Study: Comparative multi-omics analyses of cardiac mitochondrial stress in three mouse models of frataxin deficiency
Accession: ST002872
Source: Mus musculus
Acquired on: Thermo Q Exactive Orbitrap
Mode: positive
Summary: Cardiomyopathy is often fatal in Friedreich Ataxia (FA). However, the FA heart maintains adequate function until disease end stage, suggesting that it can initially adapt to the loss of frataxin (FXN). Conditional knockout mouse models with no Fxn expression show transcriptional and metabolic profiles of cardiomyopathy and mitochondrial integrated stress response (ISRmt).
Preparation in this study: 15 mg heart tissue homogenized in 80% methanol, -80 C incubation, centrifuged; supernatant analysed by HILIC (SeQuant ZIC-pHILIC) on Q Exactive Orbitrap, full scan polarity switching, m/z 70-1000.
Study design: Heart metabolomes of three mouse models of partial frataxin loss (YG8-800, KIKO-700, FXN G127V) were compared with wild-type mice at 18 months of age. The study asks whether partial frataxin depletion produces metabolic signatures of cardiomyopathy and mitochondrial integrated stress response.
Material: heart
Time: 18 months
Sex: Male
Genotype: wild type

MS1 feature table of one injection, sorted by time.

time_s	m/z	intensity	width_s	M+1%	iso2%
435	292.067	7.2e4	9	-	-
435	288.192	7.0e4	6	-	-
435	581.132	6.5e4	10	-	-
435	308.047	6.3e4	14	-	-
435	293.116	6.2e4	9	-	-
435	211.097	5.6e4	6	-	-
435	619.158	5.3e4	11	-	-
435	177.066	4.9e4	7	-	-
435	163.050	4.7e4	6	-	-
435	113.035	4.7e4	29	-	-
435	200.034	4.6e4	52	-	-
436	202.107	3.4e5	14	-	-
436	181.064	1.7e5	12	-	-
436	477.176	1.6e5	12	-	-
436	118.094	1.5e5	9	-	-
436	112.039	1.1e5	9	-	-
436	159.027	8.3e4	12	-	-
436	461.197	8.3e4	10	-	-
436	241.228	5.4e4	96	-	-
436	778.248	4.4e4	6	-	-
436	160.062	4.3e4	11	-	-
437	365.228	4.3e5	10	18	-
437	283.114	2.0e5	15	-	-
437	510.183	1.0e5	9	-	-
437	302.108	9.3e4	11	-	-
437	177.136	8.4e4	15	-	-
437	390.162	7.3e4	9	-	-
437	294.228	6.3e4	88	-	-
437	300.095	6.3e4	10	-	-
437	216.142	5.9e4	16	-	-
437	340.118	5.0e4	12	-	-
439	314.145	8.3e4	16	-	-
439	348.070	4.8e4	58	-	-
439	686.200	4.3e4	43	-	-
439	115.050	4.3e4	14	-	-
440	432.023	5.7e4	7	-	-
440	389.159	4.5e4	7	-	-
440	309.042	4.2e4	16	-	-
441	248.128	1.0e5	14	-	-
441	167.082	7.9e4	96	-	-
441	133.072	7.3e4	11	-	-
441	164.082	4.3e4	57	-	-
442	155.054	4.2e5	14	-	-
442	156.138	6.5e4	10	-	-
442	131.090	4.2e4	13	-	-
444	249.147	3.3e5	14	-	-
444	332.163	2.4e5	24	21	-
444	85.028	1.9e5	13	-	-
444	108.081	6.8e4	38	-	-
444	132.097	6.4e4	10	-	-
444	346.117	6.0e4	14	-	-
444	190.050	5.4e4	88	-	-
444	204.995	4.7e4	48	-	-
444	144.138	3.9e4	80	-	-
444	126.091	3.5e4	11	-	-
444	203.103	3.3e4	19	-	-
444	373.322	3.3e4	52	-	-
445	166.107	1.1e5	14	-	-
445	277.100	8.1e4	11	-	-
445	178.134	6.9e4	22	-	-
445	161.092	4.7e4	15	-	-
445	340.997	4.5e4	24	-	-
445	128.082	4.1e4	76	-	-
445	266.123	3.6e4	6	-	-
445	209.078	3.6e4	48	-	-
445	174.124	3.5e4	11	-	-
445	134.106	3.2e4	13	-	-
446	212.128	1.7e5	20	-	-
446	255.118	1.5e5	13	-	-
446	293.079	1.2e5	11	-	-
446	213.160	6.9e4	82	-	-
446	176.066	4.8e4	9	-	-
446	330.139	4.6e4	10	-	-
446	239.128	4.3e4	14	-	-
446	685.203	4.1e4	88	-	-
447	162.076	2.0e5	14	-	-
447	297.991	8.9e4	22	-	-
447	297.007	8.3e4	19	-	-
447	204.969	5.1e4	14	-	-
447	247.993	4.7e4	18	-	-
447	248.113	4.4e4	15	-	-
447	83.063	4.1e4	14	-	-
447	146.980	4.1e4	43	-	-
447	338.967	3.9e4	14	-	-
447	176.120	3.9e4	8	-	-
447	263.136	3.6e4	33	-	-
447	208.082	3.4e4	15	-	-
447	833.239	3.4e4	29	71	-
449	262.982	2.0e5	18	-	-
449	339.018	1.7e5	38	16	-
449	251.136	1.5e5	53	-	-
449	245.995	1.4e5	17	-	-
449	199.001	7.2e4	43	-	-
449	223.008	7.0e4	83	-	-
449	304.008	6.0e4	18	-	-
449	263.031	5.7e4	23	-	-
449	230.018	5.5e4	13	-	-
449	334.054	5.1e4	11	-	-
449	197.009	4.0e4	19	-	-
449	318.077	3.8e4	5	-	-
